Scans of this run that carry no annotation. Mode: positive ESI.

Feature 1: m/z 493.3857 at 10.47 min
208.1780 2
269.1356 25
323.1834 3
366.1772 2
381.2608 100
382.2641 22
383.2672 4
490.4398 2
491.4724 2
493.3852 95

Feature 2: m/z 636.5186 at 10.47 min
188.1312 4
190.0857 4
190.1183 6
192.1409 30
193.1469 6
206.1140 4
207.1712 3
216.0999 10
218.1158 14
220.0969 47
221.0930 4
225.1069 3
234.1175 5
235.1112 9
236.1363 10
238.1011 5
238.1319 3
246.1085 9
262.1072 66
263.1084 9
264.1213 100
265.1265 8
280.1181 16
282.1375 14
284.0949 4
469.2497 4
622.3018 3
633.4216 6

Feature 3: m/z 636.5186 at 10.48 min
177.1337 4
190.1201 23
191.1230 6
192.1369 32
193.1452 4
213.1473 5
216.1008 13
218.1159 9
220.0952 35
221.1019 11
234.1105 7
236.1274 21
237.1401 4
238.1107 6
238.1444 8
246.1060 5
254.1467 5
262.1073 51
263.1276 4
264.1227 100
265.1283 13
280.1169 13
282.1349 23
283.1373 6
327.0732 8
453.2258 7
454.2124 4
620.4370 4

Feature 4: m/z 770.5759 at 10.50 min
186.0732 37
189.1004 15
190.1231 14
204.0866 100
205.0891 25
207.0930 16
225.0854 19
236.1128 15
264.1254 21
282.1375 21
292.0803 17
327.3109 19
349.2646 16
356.1161 28
379.1472 14
380.1607 15
409.4400 20
418.2647 16
421.2216 17
421.2571 47
425.2707 19
442.3003 18
456.4578 20
477.3136 45
628.4346 15
719.6068 14
767.5352 20
768.6293 17

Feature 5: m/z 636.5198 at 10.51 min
180.0655 3
190.1222 18
191.1282 3
192.1378 33
193.1393 7
194.2073 3
195.0905 2
207.0569 2
208.1312 4
218.1182 17
220.0898 3
220.1401 2
236.1282 21
237.1317 4
245.1564 2
246.1111 4
255.1385 4
262.1089 6
264.1231 100
265.1247 14
266.1230 3
282.1325 14
283.1345 3
327.0838 5
453.2089 7
454.2272 4
574.4352 3
579.3623 4

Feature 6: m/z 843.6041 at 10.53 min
194.0780 4
203.1384 5
228.0973 4
277.1080 5
280.1101 5
293.1090 4
300.1584 5
324.1594 4
339.1084 14
352.1448 6
362.1488 4
440.2618 4
497.3882 4
537.3630 4
649.4673 9
690.5159 5
731.4739 4
737.4459 4
761.6036 14
762.6115 8
783.5877 30
784.5860 27
785.6030 6
787.4897 5
787.5415 6
807.3133 4
840.4022 4
843.6054 100

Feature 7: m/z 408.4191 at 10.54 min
199.1516 4
202.1586 4
219.1969 4
256.2726 4
277.1830 4
283.2683 2
283.9169 2
284.2980 100
285.2936 10
303.2617 4
309.2640 6
326.3398 55
327.3426 14
336.2989 4
406.3470 5
408.4176 20

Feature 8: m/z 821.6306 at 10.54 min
303.2081 11
305.1520 11
305.2175 7
306.1595 9
317.1812 7
317.2258 10
323.1621 17
323.2852 7
345.2172 100
346.2221 39
371.1945 8
388.2440 20
389.2134 19
407.2129 14
408.2193 8
417.2704 8
435.2790 17
477.3138 7
480.3370 10
519.3448 8
607.4348 7
649.4800 13
650.4873 6
651.4777 7
663.4874 8
761.5970 27
762.5933 9
819.5861 6

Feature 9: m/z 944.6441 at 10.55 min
217.1088 6
217.1575 6
231.1198 9
257.0772 8
283.1162 6
303.2285 7
315.1387 7
337.1262 12
338.1302 9
339.1376 6
355.1377 22
398.1514 6
408.1792 6
411.2047 18
416.1647 8
417.1608 7
468.2703 6
494.3126 6
558.3937 6
561.3725 6
579.3896 7
601.5187 8
654.1535 6
713.4404 7
748.5151 10
941.6746 7
942.6334 19
944.6430 100

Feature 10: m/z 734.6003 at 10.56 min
175.1334 5
177.0864 8
193.1208 10
228.1757 10
246.1875 6
255.2116 6
260.1348 9
271.1800 6
273.2018 12
274.2084 12
288.1212 6
289.1902 13
306.1287 10
317.1893 19
319.2045 8
324.1397 6
328.2355 7
329.2452 13
330.2401 5
335.1940 7
337.2294 19
338.2422 7
345.1799 100
346.1846 15
363.1830 12
377.2194 6
575.4161 6
576.4241 6

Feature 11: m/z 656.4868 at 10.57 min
192.1364 7
192.1572 3
195.0620 4
209.0745 3
223.0631 5
236.1253 4
241.0692 5
241.1073 5
245.1023 3
262.1054 3
263.1169 3
264.1187 12
282.1344 6
284.1667 4
296.1870 3
331.1585 3
358.3139 3
432.2458 3
436.2538 3
514.3229 3
544.3597 25
544.4356 4
545.3651 12
546.3785 12
547.3695 6
579.3510 3
636.4934 5
656.4873 100

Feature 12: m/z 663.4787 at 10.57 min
173.1301 5
223.0948 6
227.0879 8
243.2924 5
264.1909 5
282.2147 8
285.2379 7
307.2866 5
351.3127 5
364.3450 7
387.3153 5
437.2286 5
439.2093 5
457.8113 5
495.2609 11
506.3761 7
509.4620 16
513.1507 6
523.4657 16
524.4781 22
547.3890 5
549.3492 10
550.3278 9
551.3578 12
660.4941 8
660.5242 12
661.4633 27
663.4841 100

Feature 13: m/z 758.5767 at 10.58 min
168.0028 3
186.0760 27
187.0802 7
204.0868 100
205.0894 16
213.1666 3
223.0982 3
249.0720 2
257.2157 3
265.1073 3
279.2079 3
296.0846 3
311.0687 3
313.1028 5
317.2083 3
323.2642 3
325.1992 5
351.9656 3
360.1727 3
379.2197 4
389.1935 3
461.3157 3
487.3178 3
647.4284 3
696.5110 3
702.5330 6
713.9514 3
756.5361 21

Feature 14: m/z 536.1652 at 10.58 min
222.0780 3
223.0626 6
225.0404 7
239.0941 7
254.2639 3
281.0499 38
281.2878 3
282.0487 7
282.2802 16
283.0339 14
299.0612 100
300.0616 30
301.0590 20
302.0573 3
326.9609 11
341.0185 6
342.0173 4
343.0153 3
344.9743 36
345.9757 7
355.0821 3
359.0274 14
360.0290 5
375.2078 4
393.2542 3
401.2267 3
415.0342 16
416.0320 8

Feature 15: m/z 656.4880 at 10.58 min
190.1289 6
191.1225 6
192.1383 24
193.1427 5
209.1136 5
243.1734 6
263.2348 9
264.1234 16
265.1193 14
267.0887 6
272.2292 6
282.1291 30
298.2024 5
337.2776 6
347.1380 6
352.2522 5
377.2544 5
416.2461 8
434.2541 13
434.3295 5
487.4761 5
513.2837 7
544.3627 17
545.3723 7
546.3714 38
601.5259 8
654.6934 7
656.4856 100

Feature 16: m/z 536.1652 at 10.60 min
223.0586 4
225.0415 11
227.0200 8
239.0969 20
259.0695 4
281.0516 37
282.0578 12
282.2797 26
283.0267 9
283.0541 12
283.2739 7
285.0319 5
299.0635 100
299.3029 5
300.0648 23
301.0574 19
302.0555 6
326.9650 13
341.0163 7
344.9717 24
345.9832 9
355.0743 6
359.0271 25
360.0354 6
361.0260 5
415.0433 12
416.0373 9
417.0352 10

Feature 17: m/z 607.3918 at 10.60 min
173.1343 11
192.1754 4
274.1854 3
283.1995 5
288.2369 4
291.2173 5
306.2805 4
310.3072 10
311.3130 8
324.2896 3
326.2999 6
327.0771 4
338.3454 6
339.3043 4
341.3208 3
363.1695 4
411.2897 4
428.3590 3
439.2012 32
440.2068 23
441.2151 5
442.3361 4
471.2395 4
487.3327 4
495.2640 100
496.2681 27
497.2730 7
551.3259 13

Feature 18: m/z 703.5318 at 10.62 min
177.0882 55
178.0910 10
184.0908 12
193.1167 18
221.2288 10
242.1184 11
265.1761 95
265.2093 8
266.1724 12
336.2197 12
337.2344 100
338.2396 23
353.2658 20
355.2375 14
425.3222 39
427.3217 8
438.2904 8
497.3947 9
503.3867 8
520.3603 10
548.3948 20
550.4222 9
583.4766 9
594.4084 20
595.4057 17
604.4467 17
701.5084 17
701.5734 10

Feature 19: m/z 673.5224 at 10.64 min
177.0878 100
178.0912 8
193.1195 46
193.2294 2
194.1220 3
209.1516 5
265.1764 59
266.1784 8
267.1724 3
281.2070 2
337.2340 99
338.2354 20
339.2297 3
353.2681 6
354.2691 3
355.2409 4
425.3232 17
426.3305 5
497.3830 30
498.3839 8
670.5015 5
671.5302 2

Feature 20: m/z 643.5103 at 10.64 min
177.0877 100
178.0893 6
179.1126 3
185.0765 2
193.1195 83
194.1195 3
209.1503 8
249.1437 5
263.0941 2
265.1801 4
266.2025 2
279.2146 3
283.1722 2
337.2359 74
337.3130 3
337.3471 2
338.2404 14
353.2686 9
354.2744 2
355.2446 3
362.3442 4
381.2058 2
409.2803 2
411.3036 2
445.9807 2
497.3783 37
498.3811 16
515.3967 2

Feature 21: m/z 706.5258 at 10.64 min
177.0878 23
216.1365 7
264.1325 6
265.1815 26
279.1692 11
316.1875 6
319.2076 6
337.2367 13
344.1835 6
355.0685 6
362.2003 7
425.3148 7
482.2747 9
493.3318 6
497.3781 8
548.3873 7
550.4045 31
551.4185 8
559.1599 6
565.3474 8
579.3643 6
580.3752 10
594.3987 31
595.4029 18
604.4461 8
691.4856 29
692.4857 18
706.5200 100

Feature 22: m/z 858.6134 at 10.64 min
221.1118 7
245.0814 5
261.1256 5
263.1142 8
265.1028 7
291.0924 14
292.0887 5
293.0997 15
306.1178 7
307.1159 8
309.0996 21
310.0982 11
311.1111 97
335.2177 5
353.1292 7
366.1577 5
367.1710 14
405.2119 6
421.2189 5
422.2791 6
497.3042 6
504.2499 6
691.4923 6
783.5514 6
799.5812 6
856.5843 16
856.6841 5
858.6104 100

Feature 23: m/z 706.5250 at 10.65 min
177.0878 5
223.0683 3
240.1096 3
260.1219 5
337.2277 4
362.2040 8
369.3292 3
382.2152 3
418.2609 7
453.2206 6
482.2819 6
494.3418 4
550.4227 10
565.3499 4
594.4005 24
595.3996 16
596.4310 4
606.4680 4
632.4697 5
691.4891 8
692.4916 4
693.4813 4
703.4453 6
703.5051 7
704.4473 4
704.5062 5
704.5653 4
706.5250 100

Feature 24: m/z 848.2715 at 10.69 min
223.0639 25
225.0453 18
239.0931 11
281.0493 10
285.0100 30
286.0157 12
297.0784 13
299.0623 34
341.0133 20
351.1924 9
355.0670 100
356.0758 28
357.0652 25
359.0295 54
360.0259 19
371.0966 27
372.1120 8
373.0845 11
374.0764 12
375.0805 12
429.0831 29
431.0946 13
780.5650 25
781.5652 8
808.0035 95
844.6144 19
845.6123 28
846.6102 8

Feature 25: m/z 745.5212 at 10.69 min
190.0710 8
223.0934 8
235.1377 8
239.0957 7
255.0929 7
303.1953 8
306.2094 11
309.1313 8
371.2407 9
409.2684 9
416.7140 9
458.3994 9
463.2515 7
470.1714 7
530.3629 8
549.4814 7
553.5037 7
554.3522 8
571.3851 9
604.5593 8
634.4020 8
635.4246 13
701.4184 12
707.4316 8
741.5057 12
742.5155 23
743.5179 27
745.5217 100

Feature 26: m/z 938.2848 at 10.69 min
223.0643 8
224.0671 5
225.0467 8
237.0792 51
238.0793 5
239.0726 4
268.9784 5
281.0544 12
285.0112 8
286.0089 5
299.0594 28
303.0151 6
341.0184 10
342.0159 5
355.0718 100
356.0718 24
357.0684 12
359.0291 20
360.0284 9
361.0233 7
371.1007 23
372.0997 7
373.0965 6
415.0366 4
429.0887 47
430.0933 14
431.0876 11
447.1157 5

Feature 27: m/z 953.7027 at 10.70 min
253.0401 3
318.1321 3
335.2246 4
360.1788 4
386.1646 4
388.1737 18
404.1666 10
405.1731 4
406.1863 100
407.1900 16
408.1903 5
422.1843 4
424.1956 6
462.2523 22
480.2523 7
481.2568 5
518.3109 8
563.2299 10
619.2853 4
675.3480 5
676.3614 4
683.3900 4
731.4191 6
896.6383 7
898.6328 5
949.6358 9
950.6135 6
951.6586 6

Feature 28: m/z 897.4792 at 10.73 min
205.1192 6
213.1033 6
219.1778 9
309.2105 4
367.1654 6
415.1725 21
471.2413 9
472.2468 10
504.2297 4
563.2303 100
564.2320 52
565.2318 7
569.3024 4
586.4592 5
619.2875 59
620.2899 37
675.3567 48
675.4459 6
676.3531 27
711.2722 17
731.4148 14
732.4231 11
768.3455 6
808.0020 4
810.0002 4
820.5870 6
823.4106 6
836.9452 4

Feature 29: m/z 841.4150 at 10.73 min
219.1772 15
220.1799 7
247.0922 7
249.0667 6
265.1024 8
267.1205 11
311.1110 22
324.1635 9
329.1246 8
343.1210 8
357.1321 8
394.2129 10
415.1738 28
416.1942 9
563.2265 100
563.2802 10
564.2361 20
566.3758 8
568.4357 7
619.2913 48
619.3689 8
620.2958 31
622.3126 6
675.3618 22
676.3696 8
677.3647 8
711.2704 17
837.0261 8

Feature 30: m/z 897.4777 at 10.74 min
205.1166 5
259.1746 4
267.1170 6
287.1546 6
297.1252 4
415.1700 24
417.1825 4
471.2326 4
513.2387 3
563.2299 100
564.2335 33
565.2271 9
565.2701 4
585.4082 3
609.0089 3
619.2923 52
620.2925 19
622.3111 3
675.3567 50
676.3544 29
711.2764 11
712.2855 6
731.4131 10
732.4318 10
767.3299 5
808.0464 8
823.3954 4
880.4675 3

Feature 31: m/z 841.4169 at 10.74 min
311.1050 11
415.1773 14
416.1777 19
453.2337 10
471.2443 9
563.2305 100
563.5203 7
564.2305 10
568.3054 4
619.2848 32
620.3019 26
621.2983 7
675.3493 12
711.2945 14
714.2776 5
767.3431 5
838.0238 7

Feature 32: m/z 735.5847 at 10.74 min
180.1565 7
297.1367 10
391.2569 100
392.2578 14
393.2594 11
409.2695 42
409.3116 7
425.3036 11
478.4063 9
484.7131 5
493.3963 9
521.3936 37
522.4005 15
523.4025 14
539.4028 17
578.4609 11
624.4558 12
651.5458 18
652.5211 9
678.4719 8
732.4069 15
733.4413 9
735.5878 33

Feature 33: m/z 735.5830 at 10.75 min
164.1155 9
279.1338 40
297.1558 8
335.2679 13
346.2270 9
363.2699 12
390.8442 12
391.2641 100
392.2700 12
393.2535 10
409.2730 36
410.2751 13
447.3287 13
493.3075 9
493.4091 22
521.4008 51
522.4066 15
539.3976 15
578.4885 7
623.4617 12
651.5524 28
651.7914 8
652.5220 13
653.5339 11
733.4277 16
733.7139 8
733.9843 13
735.5854 59

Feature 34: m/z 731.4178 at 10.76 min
206.1141 4
269.1554 15
367.2246 9
391.2580 100
407.2081 7
409.2661 29
493.3826 7
520.9255 7
521.3984 27
527.2867 5
539.4167 7
569.3106 11
570.3079 6
623.4351 4
623.4730 13
651.5461 13
729.4774 8
731.4159 35

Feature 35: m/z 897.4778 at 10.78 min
201.0918 3
205.1239 12
219.1740 5
320.1397 3
339.1073 3
367.1505 3
415.1721 25
416.1799 6
467.2585 3
471.2370 6
555.3787 3
563.2281 100
564.2296 24
565.2311 7
599.4832 3
619.2880 56
620.2901 26
621.2817 5
622.3048 3
675.3557 47
676.3542 23
677.3635 12
711.2728 5
712.2938 6
731.4126 9
732.4093 3
733.4193 3
768.3525 4

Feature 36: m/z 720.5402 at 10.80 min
234.1465 10
278.1402 5
280.1532 5
306.1325 5
325.1460 5
340.1784 13
363.2143 4
366.1519 3
390.2651 4
392.2729 4
452.2954 21
453.3032 10
496.3097 4
502.3944 3
548.3849 13
549.3978 5
564.4277 19
565.4317 7
579.3829 4
608.4164 38
609.4127 16
610.4321 5
660.5710 3
678.5255 4
707.5922 3
718.5335 5
718.5914 3
720.5441 100

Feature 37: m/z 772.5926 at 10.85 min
181.0820 6
186.0772 24
192.0596 7
193.0865 18
204.0882 72
217.0905 7
221.0818 37
247.0527 14
249.0766 32
250.0877 7
265.0699 31
266.0750 18
267.0852 100
268.0890 27
283.0823 22
285.0998 55
286.1003 13
339.1418 7
341.1576 22
346.2498 6
380.2847 8
381.1537 10
453.2904 7
481.3335 11
595.4900 6
603.5670 9
663.4106 8
770.5536 8

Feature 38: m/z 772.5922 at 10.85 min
186.0733 36
204.0860 100
205.0869 10
221.0841 21
223.0937 6
239.0971 6
247.0582 4
249.0786 24
250.0805 5
265.0710 41
266.0728 12
267.0890 60
268.0906 6
268.1221 4
283.0810 9
285.0940 31
286.0979 9
289.1497 5
307.1010 8
311.2647 4
323.1527 5
341.1552 6
603.5338 4
663.4047 5
713.4846 5
715.0332 6
715.5143 6
770.8007 4

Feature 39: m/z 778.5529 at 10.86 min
195.1180 8
204.0871 10
206.1049 8
221.0800 11
249.0782 20
265.0702 15
267.0847 51
268.0950 10
269.0952 14
285.0986 31
329.1686 11
334.1431 8
356.0731 11
391.2529 7
435.2968 8
605.4133 8
665.4252 24
666.4287 11
693.9864 11
715.5176 18
716.5104 8
717.5251 24
718.5098 10
718.5648 8
775.5297 90
775.6275 10
776.5397 79
778.5493 100

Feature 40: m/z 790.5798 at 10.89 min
219.1751 18
220.1743 4
288.2067 4
321.2090 6
331.1830 6
348.1870 7
358.1658 5
362.1635 5
376.1864 6
378.1732 6
460.3147 9
502.3386 5
506.3180 4
519.3053 4
524.3200 34
531.3947 5
548.4250 7
552.3445 10
569.4380 8
575.4103 6
618.4433 10
619.4423 9
711.3749 4
731.5366 6
786.6108 6
787.5965 11
788.5941 12
790.5784 100

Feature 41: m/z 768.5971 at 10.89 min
186.0759 77
203.0531 12
204.0856 71
205.0906 12
249.0734 11
267.0750 18
267.1045 12
279.0935 19
280.1856 11
281.1305 12
285.0977 21
341.1536 19
350.1890 41
351.2062 11
368.2043 36
382.2505 12
396.2720 21
424.2655 67
452.3361 13
480.3315 100
481.3423 19
526.4034 12
527.4115 14
554.3988 14
579.3611 18
610.4612 18
684.5453 18
689.5161 11

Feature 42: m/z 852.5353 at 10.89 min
224.0645 10
246.1082 8
253.1302 9
259.2060 10
270.1884 10
272.1586 15
298.1413 15
320.1425 8
334.1752 13
338.1547 8
362.1584 26
366.1578 12
380.1624 10
381.1609 9
381.1977 10
455.2502 9
544.9662 9
575.2314 13
599.4875 8
791.5712 9
794.5747 100
795.5871 47
796.5782 26
807.9995 88
808.9962 18
810.0068 10
849.5633 10
852.5428 13

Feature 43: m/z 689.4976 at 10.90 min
182.1925 2
191.1675 2
195.0662 3
223.0662 4
239.0589 2
241.0551 2
253.1054 3
299.2626 2
311.2766 3
465.2476 5
483.1795 3
489.3908 2
534.3953 3
535.4910 2
547.4537 3
565.3405 5
575.4892 2
577.3679 35
578.3746 13
579.3803 3
627.5240 2
643.4282 2
670.4125 4
686.4298 5
686.5749 2
687.5263 2
687.5517 2
689.4984 100

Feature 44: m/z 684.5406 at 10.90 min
177.0667 5
193.0517 8
194.0470 5
195.0665 28
207.2078 5
211.0553 11
217.0920 7
221.0432 33
222.0386 6
239.0540 100
240.0578 11
241.0738 4
251.1229 5
295.1165 34
296.1096 5
297.0839 5
314.1158 6
337.1135 6
351.1762 8
493.4341 6
545.4782 4
551.3164 7
552.3233 4
573.4856 4
644.4244 5
669.4028 4
670.4031 7
682.4083 5

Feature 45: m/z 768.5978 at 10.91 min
204.0918 24
238.0724 21
246.1577 10
256.0826 18
265.0719 20
267.0877 23
278.1425 14
294.1418 23
295.1381 17
336.1804 11
350.1953 49
351.2008 21
368.2121 33
369.2237 18
396.2759 38
424.2662 100
425.2769 60
443.2907 16
480.3323 63
481.3247 13
498.3307 11
499.3496 10
533.5391 11
554.4026 11
582.4739 14
610.4736 19
705.4897 11
765.5081 17

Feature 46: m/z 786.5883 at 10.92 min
205.0856 3
209.0878 2
233.0802 2
251.0908 3
279.0853 3
291.1388 2
295.1315 2
297.1230 2
305.2118 4
318.1410 2
337.1750 3
356.1624 2
366.2523 2
379.2693 2
394.1910 2
424.2798 2
481.3274 3
506.3105 3
547.4131 3
554.3972 2
618.4303 3
674.4658 5
675.4748 2
677.5438 2
678.4869 2
731.5394 2
784.5761 17
786.5817 100

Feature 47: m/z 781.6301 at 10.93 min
184.0626 4
244.1275 10
245.1287 7
246.1483 41
247.1522 7
272.1239 5
275.1473 6
279.0847 11
290.1390 44
291.1407 14
292.1596 9
308.1477 7
316.1187 14
318.1337 28
319.1314 10
334.1339 10
336.1452 100
337.1460 7
354.1510 8
355.1497 5
392.2153 8
493.3600 4
526.3262 4
541.3492 5
560.3120 4
672.4393 5
694.9958 4
779.5430 7

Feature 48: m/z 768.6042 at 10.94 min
204.0863 11
232.1298 13
250.1430 43
276.1234 36
278.1394 100
279.1412 38
290.1430 23
294.1303 25
295.1381 13
304.1180 48
312.1423 21
322.1289 97
322.1967 10
334.2101 18
335.2203 14
340.2196 11
350.1955 25
368.2088 15
391.2822 42
396.2800 13
424.2671 99
425.2702 15
442.2783 24
443.2872 14
480.3328 42
499.3617 10
526.4000 11
554.4143 15

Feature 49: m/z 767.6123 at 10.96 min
210.0759 10
230.1174 10
232.1301 19
250.1083 19
250.1431 36
251.1075 14
276.1224 42
278.1389 100
290.1387 10
294.1338 28
304.1166 24
312.1428 17
322.1295 92
322.1985 11
323.1326 17
334.2017 19
336.1416 22
378.1957 9
424.2680 67
425.2809 9
452.3358 18
480.3321 14
481.3374 9
554.4163 15
580.3705 10
611.4761 9
705.5030 14
706.5071 17

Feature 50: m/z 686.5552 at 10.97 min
169.0472 3
169.1284 2
179.0332 6
179.0683 4
193.0502 2
195.0653 20
196.0734 4
197.0804 20
221.0446 35
222.0466 4
223.0598 19
224.0591 5
239.0565 16
241.0715 100
242.0789 16
243.0740 4
257.0633 3
259.0790 2
259.2444 2
295.1198 3
297.1324 8
313.1294 3
384.3240 6
385.3316 3
465.2468 2
523.4708 4
545.4489 3
577.3723 17

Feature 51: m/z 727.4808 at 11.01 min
189.1685 4
229.0613 4
237.2209 5
250.0982 4
303.2302 3
307.1199 3
337.1064 3
338.3187 3
358.1447 5
363.2046 4
371.2365 3
384.3259 7
387.2366 4
454.2275 6
475.3062 3
533.0089 4
563.1574 4
580.3666 6
625.4831 4
627.4482 3
664.4565 3
706.5233 4
707.5223 4
708.5040 7
724.5545 3
725.4733 36
725.5830 5
727.4815 100

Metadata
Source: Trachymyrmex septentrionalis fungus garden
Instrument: maXis
Material: fungus garden
Extract: dichloromethane/methanol
Method: C18 reversed phase, ESI, maXis Q-TOF
Study: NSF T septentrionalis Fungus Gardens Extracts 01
